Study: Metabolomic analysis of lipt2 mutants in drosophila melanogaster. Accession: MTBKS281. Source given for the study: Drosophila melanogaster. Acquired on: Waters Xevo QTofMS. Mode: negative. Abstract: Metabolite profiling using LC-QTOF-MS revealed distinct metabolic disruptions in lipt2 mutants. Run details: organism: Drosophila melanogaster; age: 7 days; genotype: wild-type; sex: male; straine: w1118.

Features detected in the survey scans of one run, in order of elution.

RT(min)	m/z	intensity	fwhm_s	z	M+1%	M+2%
10.11	217.005	3.6e1	4	-	-	-
10.11	142.018	1.9e1	7	-	-	-
10.11	223.022	7.1e0	4	-	-	-
10.11	136.888	6.1e0	7	-	-	-
10.12	187.059	1.9e1	8	-	-	-
10.12	87.045	1.1e1	8	-	-	-
10.12	197.807	1.1e1	11	-	-	-
10.12	136.939	2.0e0	6	-	-	-
10.16	131.947	8.1e0	4	-	-	-
10.18	92.930	1.1e1	25	-	-	-
10.18	191.094	9.1e0	8	-	-	-
10.18	336.978	8.1e0	7	-	-	-
10.18	125.045	5.1e0	10	-	-	-
10.19	157.990	2.9e1	5	-	-	-
10.19	173.083	1.2e1	6	-	-	-
10.19	87.007	1.1e1	8	-	-	-
10.19	109.040	3.0e0	4	-	-	-
10.19	71.014	3.0e0	6	-	-	-
10.20	110.902	1.8e1	6	-	-	-
10.20	129.092	1.1e1	10	-	-	-
10.20	120.925	1.0e1	27	-	-	-
10.20	155.074	9.1e0	9	-	-	-
10.22	116.930	1.4e1	12	-	-	-
10.22	60.015	8.1e0	6	-	-	-
10.23	94.921	5.1e0	6	-	-	-
10.23	143.720	2.0e0	6	-	-	-
10.24	143.031	2.6e1	6	-	-	-
10.24	101.058	5.1e0	7	-	-	-
10.24	161.085	4.1e0	5	-	-	-
10.26	101.936	1.1e1	8	-	-	-
10.26	116.925	1.1e1	10	-	-	-
10.27	101.026	3.0e0	6	-	-	-
10.30	157.994	3.0e1	101	-	-	-
10.30	119.036	2.4e1	15	-	-	-
10.30	238.995	1.2e1	14	-	-	-
10.30	240.950	5.1e0	9	-	-	-
10.30	201.028	4.1e0	9	-	-	-
10.31	134.944	1.7e1	6	-	-	-
10.31	144.032	4.1e0	6	-	-	-
10.33	118.928	2.2e1	22	-	-	-
10.33	89.025	2.0e1	15	-	-	-
10.33	118.968	1.3e1	12	-	-	-
10.33	199.799	6.1e0	8	-	-	-
10.34	102.956	1.3e1	12	-	-	-
10.34	131.943	9.1e0	9	-	-	-
10.36	183.066	3.0e0	5	-	-	-
10.38	74.940	1.0e1	8	-	-	-
10.38	134.893	1.0e1	8	-	-	-
10.38	230.872	2.0e0	4	-	-	-
10.39	187.055	4.1e0	8	-	-	-
10.40	103.039	5.1e0	8	-	-	-
10.40	200.850	3.0e0	6	-	-	-
10.41	134.940	1.6e1	6	-	-	-
10.41	101.932	9.1e0	10	-	-	-
10.41	60.017	6.7e0	5	-	-	-
10.43	181.071	3.8e1	24	-	-	-
10.43	112.988	1.7e1	5	-	-	-
10.43	352.952	7.1e0	6	-	-	-
10.43	104.956	5.9e0	8	-	-	-
10.44	121.030	1.3e1	4	-	-	-
10.44	71.013	3.0e0	3	-	-	-
10.45	102.959	1.2e1	7	-	-	-
10.46	87.008	9.1e0	9	-	-	-
10.48	110.898	2.3e1	25	-	-	-
10.48	121.031	1.7e1	9	-	-	-
10.48	129.018	5.1e0	9	-	-	-
10.48	298.996	3.0e0	7	-	-	-
10.48	298.908	2.0e0	8	-	-	-
10.50	128.000	4.1e0	6	-	-	-
10.51	102.953	1.3e1	10	-	-	-
10.51	102.053	3.0e0	7	-	-	-
10.51	119.906	2.0e0	6	-	-	-
10.52	238.994	1.0e1	11	-	-	-
10.52	158.932	5.1e0	6	-	-	-
10.52	426.020	5.1e0	14	-	-	-
10.53	129.095	9.1e0	15	-	-	-
10.55	143.026	1.2e1	13	-	-	-
10.55	155.869	3.0e0	4	-	-	-
10.58	217.005	3.4e1	6	-	-	-
10.59	159.942	1.2e1	4	-	-	-
10.59	92.927	1.1e1	12	-	-	-
10.60	116.973	2.9e1	62	-	-	-
10.60	120.925	1.0e1	8	-	-	-
10.61	244.161	1.4e1	6	-	-	-
10.61	155.072	6.0e0	6	-	-	-
10.62	115.039	6.7e0	6	-	-	-
10.62	98.943	6.1e0	5	-	-	-
10.62	195.812	6.1e0	6	-	-	-
10.62	434.940	3.0e0	6	-	-	-
10.64	94.927	7.1e0	11	-	-	-
10.64	109.036	2.0e0	4	-	-	-
10.65	102.958	1.5e1	25	-	-	-
10.65	144.972	1.5e1	7	-	-	-
10.65	160.937	1.2e1	13	-	-	-
10.65	87.046	1.1e1	6	-	-	-
10.65	103.037	2.0e0	9	-	-	-
10.66	153.873	3.0e0	7	-	-	-
10.67	138.018	6.1e0	5	-	-	-
10.67	112.900	5.1e0	4	-	-	-
10.68	157.996	2.0e1	9	-	-	-
10.68	74.941	1.2e1	7	-	-	-
10.68	114.055	4.1e0	3	-	-	-
10.68	182.835	2.0e0	8	-	-	-
10.69	98.941	8.9e0	10	-	-	-
10.69	99.046	7.1e0	6	-	-	-
10.69	129.087	6.1e0	15	-	-	-
10.69	282.137	4.1e0	6	-	-	-
10.71	116.971	2.2e1	10	-	-	-
10.71	134.895	1.5e1	10	-	-	-
10.71	160.932	1.1e1	9	-	-	-
10.71	131.944	8.1e0	6	-	-	-
10.71	254.962	5.9e0	5	-	-	-
10.72	200.097	1.4e1	8	-	-	-
10.72	240.783	2.0e0	6	-	-	-
10.73	128.960	3.4e1	12	-	-	-
10.73	579.020	1.6e1	6	-	-	-
10.73	202.099	1.2e1	10	-	-	-
10.73	133.012	5.1e0	8	-	-	-
10.73	61.021	3.0e0	5	-	-	-
10.74	142.017	2.1e1	25	-	-	-
10.75	217.044	2.7e1	14	-	-	-
10.75	118.930	2.2e1	47	-	-	-
10.76	224.976	7.4e0	11	-	-	-
10.78	143.979	1.1e1	11	-	-	-
10.78	255.818	3.0e0	5	-	-	-
10.79	92.930	1.3e1	8	-	-	-
10.81	117.022	6.1e0	12	-	-	-
10.82	169.045	1.3e1	7	-	-	-
10.82	101.060	7.5e0	8	-	-	-
10.82	60.020	6.1e0	6	-	-	-
10.82	104.951	5.1e0	10	-	-	-
10.82	158.260	2.0e0	7	-	-	-
10.83	216.999	2.8e1	7	-	-	-
10.83	129.087	6.1e0	15	-	-	-
10.83	114.053	5.1e0	5	-	-	-
10.87	154.085	1.4e1	10	-	-	-
10.87	132.048	8.1e0	6	-	-	-
10.87	322.960	4.1e0	7	-	-	-
10.87	420.918	3.0e0	3	-	-	-
10.87	85.025	3.0e0	6	-	-	-
10.87	160.791	2.0e0	8	-	-	-
10.88	116.973	2.4e1	17	-	-	-
10.88	238.995	1.2e1	5	-	-	-
10.88	87.011	8.1e0	8	-	-	-
10.89	128.958	3.1e1	20	-	-	-
10.89	116.929	1.1e1	4	-	-	-
10.89	199.804	5.1e0	6	-	-	-
10.90	73.030	4.1e0	6	-	-	-
10.92	195.806	8.1e0	12	-	-	-
10.92	160.933	7.1e0	3	-	-	-
10.92	97.051	2.0e0	4	-	-	-
10.93	112.986	3.2e1	59	-	-	-
10.93	166.028	8.1e0	10	-	-	-
10.93	101.933	7.1e0	6	-	-	-
10.93	201.021	5.1e0	13	-	-	-
10.93	155.861	5.1e0	6	-	-	-
10.94	200.102	2.3e1	8	-	-	-
10.95	122.026	6.0e0	4	-	-	-
10.96	144.976	1.2e1	6	-	-	-
10.96	202.089	1.1e1	11	-	-	-
10.96	171.067	4.1e0	6	-	-	-
10.96	192.958	4.1e0	6	-	-	-
10.97	202.986	6.1e0	3	-	-	-
10.97	154.998	4.1e0	10	-	-	-
10.99	134.941	1.5e1	6	-	-	-
11.00	134.893	1.6e1	10	-	-	-
11.00	219.045	1.1e1	6	-	-	-
11.00	159.988	3.0e0	4	-	-	-
11.01	121.030	1.6e1	3	-	-	-
11.01	96.962	1.1e1	8	-	-	-
11.01	74.943	7.2e0	6	-	-	-
11.01	120.038	5.1e0	4	-	-	-
11.01	91.004	3.0e0	6	-	-	-
11.02	197.808	1.4e1	6	-	-	-
11.02	153.872	4.1e0	4	-	-	-
11.02	103.037	3.0e0	6	-	-	-
11.03	173.078	8.1e0	6	-	-	-
11.03	138.024	3.0e0	6	-	-	-
11.04	92.932	1.0e1	11	-	-	-
11.04	114.050	6.1e0	10	-	-	-
11.04	320.999	5.1e0	6	-	-	-
11.04	97.035	3.0e0	6	-	-	-
11.06	92.928	1.2e1	3	-	-	-
11.06	112.088	9.1e0	10	-	-	-
11.07	134.897	1.6e1	6	-	-	-
11.07	102.060	2.0e0	6	-	-	-
11.08	172.101	1.0e1	5	-	-	-
11.09	217.048	2.4e1	7	-	-	-
11.09	175.097	9.1e0	7	-	-	-
11.09	272.115	6.3e0	4	-	-	-
11.09	155.865	4.1e0	8	-	-	-
11.10	172.098	9.1e0	8	-	-	-
11.11	191.091	1.1e1	7	-	-	-
11.11	153.866	8.1e0	6	-	-	-
11.13	120.928	1.0e1	10	-	-	-
11.13	74.939	9.1e0	8	-	-	-
11.13	101.058	6.1e0	6	-	-	-
11.13	182.077	4.1e0	7	-	-	-
11.14	162.981	2.5e1	6	-	-	-
11.14	60.020	9.1e0	9	-	-	-
